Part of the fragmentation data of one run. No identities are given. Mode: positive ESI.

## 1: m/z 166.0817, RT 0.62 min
77.024[7%], 79.039[9%], 91.041[20%], 93.055[3%], 95.036[14%], 103.043[100%], 104.046[6%], 105.036[6%], 118.057[3%], 119.061[5%], 120.073[76%], 121.075[5%]

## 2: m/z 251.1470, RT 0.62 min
82.034[9%], 83.042[10%], 95.049[7%], 98.050[21%], 110.059[20%], 122.988[11%], 123.052[12%], 166.141[8%], 178.129[12%], 179.133[7%], 194.125[10%], 195.110[100%], 196.036[7%], 198.929[5%], 206.123[6%], 210.058[7%], 249.120[9%]

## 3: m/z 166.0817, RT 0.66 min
77.022[6%], 79.036[8%], 91.043[12%], 93.053[5%], 95.036[19%], 102.037[4%], 103.043[100%], 104.047[11%], 105.034[12%], 120.072[82%], 121.078[4%]

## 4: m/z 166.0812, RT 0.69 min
77.026[20%], 84.947[4%], 91.040[10%], 93.055[9%], 95.034[5%], 103.042[100%], 104.045[6%], 105.034[13%], 107.041[4%], 117.059[4%], 118.058[5%], 119.082[4%], 120.073[100%], 121.076[7%], 122.078[5%]

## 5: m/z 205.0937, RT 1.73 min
84.941[5%], 90.034[12%], 91.042[19%], 93.028[8%], 115.044[19%], 116.055[7%], 117.054[14%], 118.055[100%], 129.042[9%], 130.056[25%], 132.071[20%], 141.048[9%], 142.057[53%], 143.065[64%], 144.073[33%], 145.074[14%], 146.055[69%], 147.058[17%], 159.085[18%], 160.077[6%], 161.038[6%], 170.054[20%], 171.058[8%], 188.073[16%], 189.075[6%]

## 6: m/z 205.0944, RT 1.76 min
84.068[3%], 91.040[7%], 92.047[5%], 104.035[3%], 115.046[31%], 116.046[5%], 117.051[9%], 118.057[37%], 119.059[7%], 120.065[3%], 127.037[7%], 130.057[13%], 132.072[17%], 133.060[3%], 140.042[5%], 142.057[18%], 143.065[36%], 144.073[32%], 145.073[10%], 146.053[100%], 147.058[11%], 155.052[4%], 156.069[4%], 159.085[20%], 170.055[18%], 171.057[4%], 175.058[3%], 188.070[9%]

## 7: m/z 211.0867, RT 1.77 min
70.046[5%], 117.046[6%], 138.118[10%], 154.077[4%], 155.052[4%], 167.080[4%], 168.064[100%], 169.068[20%], 182.075[12%], 183.088[47%], 184.089[11%], 185.100[8%], 193.067[9%], 196.057[57%], 197.070[9%], 198.068[6%]

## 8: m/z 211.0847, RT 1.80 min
109.036[3%], 110.043[3%], 111.022[4%], 138.118[2%], 153.065[6%], 155.147[3%], 156.062[4%], 157.107[4%], 165.133[3%], 167.072[3%], 168.064[68%], 169.066[8%], 174.814[2%], 180.061[2%], 181.077[4%], 182.085[5%], 183.086[38%], 184.093[4%], 185.091[3%], 192.068[4%], 194.076[2%], 196.059[31%], 197.065[13%], 211.085[100%]

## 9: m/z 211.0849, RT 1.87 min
167.053[2%], 168.064[96%], 169.065[13%], 181.073[3%], 182.080[8%], 183.088[32%], 184.091[4%], 193.080[2%], 196.061[47%], 197.063[9%], 211.084[100%]

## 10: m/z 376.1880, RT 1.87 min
70.052[8%], 120.044[8%], 125.061[46%], 136.069[8%], 153.100[25%], 162.091[9%], 163.083[8%], 174.081[11%], 181.094[29%], 183.067[14%], 191.079[9%], 193.129[9%], 209.118[8%], 211.058[12%], 211.140[30%], 212.087[8%], 220.140[9%], 229.151[40%], 230.150[11%], 239.137[61%], 240.139[19%], 263.097[14%], 282.132[11%], 294.182[15%], 312.193[100%], 313.197[10%], 324.120[10%], 350.135[9%]

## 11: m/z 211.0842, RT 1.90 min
92.035[4%], 93.028[3%], 95.041[4%], 110.063[3%], 118.041[3%], 122.064[3%], 166.036[3%], 167.055[3%], 168.063[100%], 169.066[19%], 182.079[6%], 183.089[28%], 184.095[7%], 186.072[3%], 192.070[3%], 196.060[30%], 196.188[2%], 197.058[8%], 198.068[3%], 211.084[100%]

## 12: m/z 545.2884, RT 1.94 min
86.082[9%], 119.068[18%], 147.069[9%], 167.105[10%], 199.105[9%], 203.098[10%], 213.097[13%], 215.138[61%], 216.138[21%], 226.123[9%], 230.110[100%], 231.104[10%], 244.124[27%], 246.133[10%], 258.116[10%], 259.110[10%], 270.110[15%], 276.144[16%], 284.079[10%], 286.097[10%], 298.178[13%], 316.196[16%], 319.150[9%], 331.152[23%], 332.159[16%], 373.182[10%], 413.205[14%], 489.485[15%]

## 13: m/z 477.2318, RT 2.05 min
70.047[12%], 150.046[16%], 151.054[35%], 152.065[10%], 157.090[20%], 168.063[23%], 183.152[12%], 185.085[13%], 187.073[8%], 188.034[10%], 203.093[6%], 213.116[7%], 214.050[26%], 221.104[7%], 227.066[6%], 229.152[100%], 230.153[14%], 231.156[7%], 237.115[7%], 247.117[8%], 249.090[11%], 252.746[8%], 267.112[7%], 276.104[8%], 299.136[7%], 312.194[6%], 369.209[8%], 378.125[26%]

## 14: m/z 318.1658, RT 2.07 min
70.048[12%], 84.066[8%], 86.044[5%], 102.080[6%], 120.070[26%], 125.063[16%], 126.067[5%], 130.076[11%], 136.065[6%], 140.088[5%], 147.105[12%], 153.095[14%], 156.077[8%], 160.071[14%], 177.054[5%], 181.087[7%], 199.119[6%], 203.115[10%], 217.134[6%], 226.157[11%], 227.115[48%], 228.117[6%], 244.162[20%], 255.113[24%], 272.133[8%], 300.168[100%], 301.166[8%], 311.138[7%]

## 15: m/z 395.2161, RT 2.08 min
70.048[29%], 86.081[19%], 110.062[74%], 111.059[16%], 130.045[13%], 136.073[13%], 148.052[11%], 155.088[63%], 161.070[12%], 167.055[14%], 176.077[14%], 181.097[19%], 191.079[13%], 199.105[21%], 217.114[50%], 221.108[17%], 226.106[23%], 244.163[17%], 245.118[12%], 249.094[49%], 251.137[11%], 266.125[100%], 267.145[12%], 302.161[13%], 314.175[23%], 328.136[21%], 339.208[14%], 363.184[18%]

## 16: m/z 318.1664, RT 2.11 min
70.046[8%], 84.067[18%], 86.044[4%], 103.996[5%], 120.072[21%], 125.062[5%], 130.057[8%], 135.083[6%], 147.105[13%], 148.056[6%], 153.095[28%], 160.074[9%], 172.068[4%], 181.093[12%], 184.103[4%], 199.123[4%], 203.108[9%], 209.123[5%], 217.124[9%], 226.148[5%], 227.118[28%], 242.188[4%], 243.091[5%], 244.168[16%], 254.125[8%], 255.112[10%], 300.170[100%], 301.172[14%]

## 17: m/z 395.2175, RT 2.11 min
70.049[20%], 110.060[82%], 111.062[10%], 114.910[10%], 155.086[96%], 156.091[15%], 166.051[12%], 176.075[17%], 181.090[28%], 183.145[12%], 199.100[15%], 204.069[10%], 217.117[62%], 235.114[12%], 245.115[21%], 246.108[13%], 249.095[76%], 250.104[11%], 266.123[100%], 267.124[22%], 268.131[12%], 296.160[10%], 303.177[13%], 314.171[17%], 328.137[11%], 339.207[10%], 346.153[17%], 363.173[15%]

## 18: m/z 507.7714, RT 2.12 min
70.046[12%], 110.062[18%], 155.083[22%], 181.094[7%], 183.151[8%], 191.080[10%], 208.105[15%], 213.119[8%], 217.115[100%], 226.115[7%], 235.119[8%], 238.135[10%], 249.093[11%], 266.122[21%], 267.122[8%], 273.177[8%], 276.111[10%], 314.171[59%], 342.691[7%], 345.168[16%], 346.147[37%], 363.178[34%], 454.482[8%], 459.264[7%], 473.227[18%], 474.212[24%], 475.222[12%], 491.234[23%]

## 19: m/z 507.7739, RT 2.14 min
70.049[14%], 101.060[12%], 110.061[30%], 155.086[23%], 167.116[8%], 181.090[14%], 191.076[18%], 199.108[9%], 208.103[24%], 217.116[100%], 218.118[15%], 235.115[19%], 237.111[15%], 266.124[39%], 286.132[9%], 294.121[10%], 300.143[10%], 314.171[89%], 318.153[10%], 328.181[24%], 345.169[29%], 346.151[29%], 363.175[37%], 473.225[20%], 474.211[45%], 475.211[8%], 476.257[11%], 491.237[13%]

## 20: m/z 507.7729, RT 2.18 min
70.048[12%], 110.061[17%], 155.087[9%], 167.110[9%], 183.144[16%], 191.085[11%], 208.105[33%], 209.089[8%], 217.116[100%], 218.121[8%], 237.113[21%], 239.131[10%], 246.119[8%], 249.097[9%], 264.117[8%], 266.124[22%], 300.150[13%], 314.173[48%], 318.159[13%], 328.162[11%], 328.687[11%], 345.166[27%], 346.153[18%], 363.178[32%], 364.168[8%], 473.225[11%], 474.212[35%], 475.207[8%]

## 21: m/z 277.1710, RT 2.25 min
70.048[52%], 72.064[10%], 84.030[39%], 86.083[21%], 98.048[11%], 115.081[16%], 124.066[6%], 128.067[6%], 130.041[22%], 147.071[45%], 156.030[6%], 167.088[7%], 169.128[72%], 176.021[7%], 183.145[100%], 184.147[6%], 194.133[10%], 197.124[21%], 198.127[11%], 211.141[95%], 212.142[27%], 219.088[7%], 227.101[27%], 236.195[7%], 241.158[6%], 244.128[43%], 247.054[7%], 264.224[7%]

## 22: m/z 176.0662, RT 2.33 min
67.997[8%], 92.036[5%], 103.039[3%], 105.065[4%], 115.047[5%], 116.041[7%], 120.034[6%], 130.058[20%], 131.056[4%], 133.048[4%], 146.058[5%], 147.053[3%], 148.068[3%], 158.051[3%], 159.062[100%], 160.072[17%], 161.070[9%], 162.034[3%], 166.964[4%], 174.087[16%], 176.066[14%]

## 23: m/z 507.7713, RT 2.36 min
70.048[22%], 110.063[30%], 116.062[16%], 166.060[14%], 181.088[14%], 208.106[19%], 217.114[100%], 218.123[17%], 227.114[22%], 235.120[22%], 238.125[21%], 246.118[25%], 263.131[15%], 266.120[32%], 284.146[14%], 300.136[15%], 302.165[17%], 314.168[67%], 315.177[18%], 337.197[17%], 345.170[19%], 346.154[44%], 363.185[29%], 392.161[15%], 425.198[16%], 446.219[28%], 474.204[35%], 491.245[15%]

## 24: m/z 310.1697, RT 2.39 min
70.048[32%], 84.067[20%], 91.040[3%], 103.038[3%], 104.042[23%], 106.041[5%], 116.061[3%], 120.073[22%], 126.069[3%], 129.096[11%], 130.080[13%], 138.110[3%], 147.106[48%], 148.107[5%], 158.075[3%], 181.099[4%], 195.104[3%], 199.137[3%], 209.128[9%], 217.130[51%], 218.133[9%], 226.152[13%], 227.126[4%], 244.164[100%], 245.157[14%], 255.113[6%], 300.169[11%], 301.169[6%]

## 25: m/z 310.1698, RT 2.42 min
70.048[31%], 84.067[33%], 103.042[3%], 104.043[17%], 120.073[39%], 121.075[10%], 129.095[13%], 130.078[14%], 131.088[5%], 147.105[56%], 148.109[4%], 149.117[4%], 153.093[8%], 181.092[11%], 201.103[4%], 209.124[4%], 215.115[4%], 217.130[47%], 218.132[9%], 226.153[22%], 227.143[6%], 244.164[100%], 245.140[4%], 246.168[5%], 254.126[6%], 263.127[5%], 272.136[3%], 300.172[26%]

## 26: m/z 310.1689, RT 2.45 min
70.049[20%], 84.067[22%], 88.025[5%], 103.036[5%], 104.043[18%], 120.074[23%], 122.078[5%], 125.062[9%], 130.078[11%], 147.105[35%], 148.108[7%], 181.126[8%], 189.058[6%], 199.131[5%], 203.115[8%], 209.125[8%], 210.078[5%], 217.131[36%], 218.133[19%], 221.112[6%], 226.159[13%], 227.138[16%], 231.099[5%], 244.166[100%], 245.135[9%], 255.103[6%], 300.169[12%], 308.111[6%]

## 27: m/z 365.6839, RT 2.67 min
70.047[28%], 84.068[11%], 94.055[10%], 104.042[16%], 120.072[18%], 121.080[7%], 129.089[13%], 130.078[14%], 139.051[7%], 141.116[9%], 147.106[73%], 148.107[9%], 161.070[9%], 167.079[100%], 178.040[9%], 217.130[60%], 226.145[13%], 241.138[9%], 244.164[49%], 245.156[11%], 246.169[8%], 247.154[7%], 257.092[11%], 259.089[9%], 262.156[8%], 263.137[7%], 310.173[7%], 346.111[7%]

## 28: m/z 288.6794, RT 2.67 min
63.018[11%], 70.047[39%], 81.028[10%], 86.079[7%], 95.046[8%], 110.062[100%], 136.073[9%], 141.010[7%], 143.084[9%], 166.060[6%], 176.106[6%], 178.130[43%], 179.130[6%], 190.120[7%], 193.041[13%], 194.950[7%], 204.124[7%], 206.133[5%], 219.126[9%], 223.158[48%], 224.152[4%], 227.172[5%], 233.128[6%], 234.120[8%], 251.151[13%], 252.144[11%], 266.113[6%], 287.122[10%]

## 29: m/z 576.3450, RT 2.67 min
110.061[28%], 116.055[8%], 138.058[8%], 144.069[8%], 147.046[8%], 153.098[7%], 167.085[9%], 180.070[7%], 183.146[27%], 184.147[9%], 211.144[57%], 212.139[9%], 215.125[8%], 217.125[7%], 220.127[7%], 223.154[100%], 224.152[24%], 229.155[21%], 251.150[61%], 279.153[11%], 298.674[11%], 308.066[8%], 320.222[9%], 326.209[30%], 327.217[8%], 332.183[7%], 433.298[10%], 551.298[10%]

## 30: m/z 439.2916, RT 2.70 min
70.049[5%], 86.083[8%], 116.062[8%], 126.050[2%], 183.146[74%], 184.150[9%], 211.142[100%], 212.144[6%], 229.151[19%], 230.160[3%], 324.229[4%], 326.207[9%]

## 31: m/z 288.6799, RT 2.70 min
83.049[6%], 93.035[11%], 95.048[21%], 110.062[100%], 111.062[9%], 116.062[36%], 121.031[5%], 138.066[9%], 154.046[6%], 156.070[5%], 159.062[5%], 162.108[5%], 164.078[5%], 177.072[6%], 178.130[60%], 179.132[5%], 181.102[6%], 190.120[6%], 192.139[7%], 202.108[8%], 206.128[8%], 223.156[46%], 224.158[22%], 225.159[11%], 233.138[12%], 251.144[11%], 252.154[5%], 286.183[6%]

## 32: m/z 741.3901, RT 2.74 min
155.071[25%], 156.090[8%], 183.077[11%], 183.142[11%], 188.139[8%], 217.128[20%], 228.111[8%], 230.111[100%], 240.166[26%], 245.126[10%], 252.141[19%], 268.169[13%], 284.130[9%], 326.198[10%], 330.223[11%], 337.224[45%], 338.228[13%], 365.221[19%], 370.210[12%], 484.291[39%], 485.310[13%], 512.285[22%], 513.282[18%], 590.665[9%], 594.335[12%], 627.343[8%], 681.850[8%], 741.386[48%]

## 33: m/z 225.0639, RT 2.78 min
117.046[5%], 120.037[5%], 145.051[6%], 147.046[9%], 149.047[4%], 152.050[4%], 171.054[12%], 178.038[4%], 179.056[100%], 180.057[5%], 181.068[6%], 188.025[7%], 190.027[6%], 196.082[7%], 197.074[8%], 198.077[6%], 207.053[13%], 208.061[3%]

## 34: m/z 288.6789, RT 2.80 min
70.047[13%], 83.046[12%], 93.028[23%], 95.050[9%], 110.062[100%], 116.061[52%], 120.037[9%], 132.072[11%], 166.071[12%], 167.113[10%], 170.059[8%], 171.050[9%], 175.058[10%], 176.063[10%], 177.904[13%], 178.133[84%], 179.136[17%], 182.094[10%], 189.023[8%], 190.134[19%], 193.120[8%], 223.153[96%], 224.165[17%], 228.114[7%], 235.147[7%], 251.150[21%], 252.147[10%], 270.178[14%]

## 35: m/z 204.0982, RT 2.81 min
89.020[4%], 116.041[4%], 118.055[3%], 130.059[4%], 131.063[6%], 133.048[6%], 145.043[5%], 146.050[6%], 159.063[100%], 160.063[8%], 162.047[7%], 163.055[5%], 172.072[18%], 173.071[8%], 175.058[5%], 186.081[8%], 202.115[20%]

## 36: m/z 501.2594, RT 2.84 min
70.049[10%], 120.069[12%], 127.077[15%], 155.074[30%], 183.148[22%], 184.075[16%], 204.136[8%], 205.136[7%], 213.083[20%], 217.132[19%], 229.096[16%], 230.111[100%], 231.113[22%], 233.126[32%], 240.166[13%], 252.135[21%], 257.123[7%], 261.123[28%], 262.124[13%], 301.192[12%], 302.186[6%], 335.677[6%], 337.222[40%], 338.220[7%], 390.178[6%], 408.197[7%], 409.194[8%], 415.190[8%]

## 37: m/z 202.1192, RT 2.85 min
118.055[2%], 129.064[3%], 130.061[9%], 133.070[3%], 135.924[3%], 158.051[8%], 159.062[100%], 160.066[23%], 168.128[4%], 172.071[8%], 175.058[3%], 186.085[3%], 190.930[5%], 192.032[3%], 202.120[41%]

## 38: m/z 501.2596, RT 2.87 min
86.079[6%], 120.072[11%], 136.068[22%], 155.075[30%], 156.078[12%], 183.143[17%], 185.157[6%], 213.087[28%], 217.133[22%], 230.113[100%], 231.115[10%], 233.127[25%], 240.167[11%], 241.168[7%], 245.125[7%], 246.121[6%], 252.135[15%], 261.125[23%], 269.163[7%], 301.189[8%], 302.150[11%], 337.224[25%], 338.234[6%], 363.175[9%], 365.221[11%], 390.182[10%], 399.191[7%], 408.189[8%]

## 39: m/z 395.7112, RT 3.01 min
70.048[52%], 71.053[13%], 103.043[9%], 111.062[8%], 115.041[10%], 119.041[8%], 120.074[22%], 132.072[9%], 136.068[100%], 137.065[15%], 155.072[34%], 156.086[9%], 172.102[10%], 191.097[18%], 199.116[12%], 217.132[71%], 221.093[9%], 229.155[62%], 233.125[33%], 234.124[15%], 245.129[67%], 261.116[36%], 262.119[9%], 289.134[10%], 302.143[11%], 316.174[9%], 335.058[9%], 378.267[12%]

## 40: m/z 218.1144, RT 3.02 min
95.044[4%], 120.065[4%], 143.970[5%], 144.054[5%], 145.058[6%], 146.058[11%], 158.055[18%], 159.062[100%], 160.062[10%], 162.049[14%], 175.057[20%], 176.069[8%], 179.053[7%], 186.086[9%], 201.112[7%], 216.133[7%], 218.112[36%]

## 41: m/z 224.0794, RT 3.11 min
152.042[13%], 153.040[4%], 170.051[4%], 179.055[100%], 180.059[28%], 181.071[12%], 196.080[4%], 197.067[6%], 207.052[35%], 208.056[6%], 224.080[12%]

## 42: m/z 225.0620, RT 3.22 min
67.027[6%], 86.969[9%], 109.002[6%], 120.037[5%], 125.033[8%], 128.038[8%], 129.028[8%], 130.036[11%], 145.050[5%], 149.016[8%], 152.042[6%], 159.070[5%], 171.050[19%], 172.066[7%], 178.027[33%], 179.054[100%], 180.061[56%], 182.077[8%], 197.068[19%], 199.083[6%], 207.054[41%], 225.058[12%]

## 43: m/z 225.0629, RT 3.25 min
120.037[10%], 152.045[21%], 152.916[4%], 153.038[7%], 154.069[8%], 170.059[5%], 171.058[5%], 178.024[21%], 179.057[100%], 180.059[16%], 181.072[6%], 190.991[6%], 197.059[11%], 198.073[5%], 204.944[6%], 207.050[72%], 208.052[8%], 225.063[19%]

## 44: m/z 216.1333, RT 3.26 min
105.019[7%], 120.044[7%], 130.058[8%], 146.050[7%], 150.060[7%], 158.059[8%], 159.062[74%], 160.063[11%], 172.071[20%], 173.077[9%], 178.933[11%], 186.046[6%], 199.137[6%], 216.135[100%]

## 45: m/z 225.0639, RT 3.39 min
130.034[2%], 152.043[6%], 153.041[8%], 170.055[9%], 171.048[3%], 179.056[100%], 180.058[12%], 197.063[6%], 207.052[34%], 208.059[10%], 225.064[14%]

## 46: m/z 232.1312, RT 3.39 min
130.051[6%], 144.031[14%], 151.030[5%], 158.075[9%], 159.063[62%], 160.060[8%], 161.070[9%], 162.051[20%], 163.058[7%], 172.072[14%], 173.065[6%], 174.047[5%], 175.058[13%], 176.061[15%], 186.085[38%], 187.090[14%], 189.067[5%], 202.080[5%], 230.150[6%], 232.134[100%]

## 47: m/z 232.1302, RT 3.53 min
106.060[6%], 116.963[6%], 132.072[6%], 146.055[8%], 147.059[15%], 148.068[8%], 159.062[16%], 172.063[9%], 174.047[7%], 175.059[100%], 176.060[10%], 186.055[6%], 188.060[10%], 190.085[8%], 212.013[5%], 230.151[38%], 232.130[94%]

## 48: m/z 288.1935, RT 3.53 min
117.052[6%], 130.051[6%], 141.047[9%], 154.061[8%], 156.041[6%], 157.066[9%], 159.062[50%], 160.065[10%], 171.050[14%], 172.071[26%], 173.065[8%], 174.047[6%], 175.055[15%], 182.077[9%], 184.070[42%], 185.073[7%], 187.086[8%], 198.086[25%], 200.073[6%], 202.098[6%], 212.110[10%], 226.119[7%], 228.171[7%], 260.208[6%], 270.186[32%], 271.193[9%], 286.179[58%], 288.194[100%]

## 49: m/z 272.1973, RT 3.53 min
104.999[6%], 130.058[5%], 158.057[8%], 159.061[41%], 160.065[13%], 168.070[10%], 172.072[20%], 173.077[4%], 175.054[5%], 184.070[45%], 185.076[16%], 186.083[20%], 188.060[7%], 198.087[8%], 202.080[5%], 210.086[7%], 211.085[5%], 214.984[7%], 226.115[4%], 256.183[6%], 270.182[56%], 272.200[100%]

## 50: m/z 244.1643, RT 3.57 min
88.990[5%], 130.056[4%], 145.042[4%], 147.065[5%], 158.059[10%], 159.062[25%], 160.065[9%], 162.047[4%], 172.068[20%], 173.078[6%], 174.056[5%], 184.072[22%], 185.082[11%], 186.072[7%], 187.100[4%], 188.121[5%], 202.080[5%], 242.146[14%], 244.164[100%]

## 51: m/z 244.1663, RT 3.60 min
84.027[3%], 130.058[3%], 144.039[5%], 145.050[4%], 147.061[4%], 154.069[3%], 159.063[29%], 160.062[4%], 168.972[4%], 172.068[13%], 173.076[7%], 174.056[8%], 175.074[3%], 177.046[2%], 184.071[11%], 185.078[3%], 186.075[4%], 188.069[5%], 211.067[4%], 242.154[10%], 244.169[100%]

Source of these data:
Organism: Pseudomonas aeruginosa
Mass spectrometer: microTOF LC
Preparation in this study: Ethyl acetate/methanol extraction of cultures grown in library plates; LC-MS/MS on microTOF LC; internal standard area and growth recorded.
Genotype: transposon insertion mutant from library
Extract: ethyl acetate/methanol
Strain: PA14
Project: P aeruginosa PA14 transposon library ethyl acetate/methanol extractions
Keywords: proteomics
